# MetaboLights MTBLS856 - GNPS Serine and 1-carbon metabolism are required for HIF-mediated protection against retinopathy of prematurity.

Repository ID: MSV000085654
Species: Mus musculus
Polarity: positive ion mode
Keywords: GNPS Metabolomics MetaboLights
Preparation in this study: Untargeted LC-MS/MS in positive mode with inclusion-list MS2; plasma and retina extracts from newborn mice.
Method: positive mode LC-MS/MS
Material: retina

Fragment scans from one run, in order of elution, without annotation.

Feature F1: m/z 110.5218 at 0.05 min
77.9985 5
87.0042 28
88.0043 100
97.0096 47

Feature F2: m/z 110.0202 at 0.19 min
77.9986 6
87.0040 35
88.0042 100
97.0096 37

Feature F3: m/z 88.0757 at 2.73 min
70.0652 33
88.0757 100

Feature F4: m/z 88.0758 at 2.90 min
70.0651 38
88.0758 100

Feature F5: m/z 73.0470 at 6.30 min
55.0545 10
56.0126 14
73.0470 100

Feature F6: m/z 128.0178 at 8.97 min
78.2720 3
110.0070 60
128.0175 100

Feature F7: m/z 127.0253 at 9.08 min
108.0113 100
109.0151 7
110.0075 17
110.0154 3
127.0258 17

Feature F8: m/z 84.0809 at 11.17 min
56.0498 100
71.6317 9

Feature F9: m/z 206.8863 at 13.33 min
88.0217 10
116.0528 18
122.9245 100

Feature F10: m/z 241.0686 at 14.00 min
51.7926 3
90.9768 14
106.9507 100
153.5968 3
222.6855 6

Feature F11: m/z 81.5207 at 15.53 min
56.9651 100
79.0179 4

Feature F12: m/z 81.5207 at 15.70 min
56.9651 100
79.0180 4

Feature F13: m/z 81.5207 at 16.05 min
56.9650 100
79.0177 3

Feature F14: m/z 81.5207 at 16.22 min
53.0026 2
56.9651 100
79.0179 3

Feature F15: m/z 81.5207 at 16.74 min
53.0025 2
56.9651 100
79.0179 4

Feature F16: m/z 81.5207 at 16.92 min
53.0025 2
56.9651 100
79.0181 4

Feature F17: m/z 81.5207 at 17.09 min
56.9650 100
79.0179 3

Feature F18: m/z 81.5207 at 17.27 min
56.9651 100
79.0178 3

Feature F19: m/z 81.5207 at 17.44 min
56.9651 100
79.0177 3

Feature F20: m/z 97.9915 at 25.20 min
56.9651 100
57.9350 6
87.0042 11

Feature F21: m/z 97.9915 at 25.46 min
56.9651 100
57.9351 7
87.0042 10

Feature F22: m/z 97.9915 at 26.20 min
56.9651 100
57.9350 4
87.0043 10

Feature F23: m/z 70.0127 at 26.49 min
56.9651 100
58.5049 13
67.5100 33

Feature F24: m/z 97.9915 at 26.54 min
56.9651 100
87.0041 11

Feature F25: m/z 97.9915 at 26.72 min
56.9651 100
87.0041 10

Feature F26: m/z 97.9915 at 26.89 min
56.9650 100
57.9351 3
87.0043 11

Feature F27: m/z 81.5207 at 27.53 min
56.9651 83
62.0240 15
71.0292 100

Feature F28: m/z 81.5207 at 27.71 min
56.9651 100
62.0240 11
71.0292 81
79.0179 2
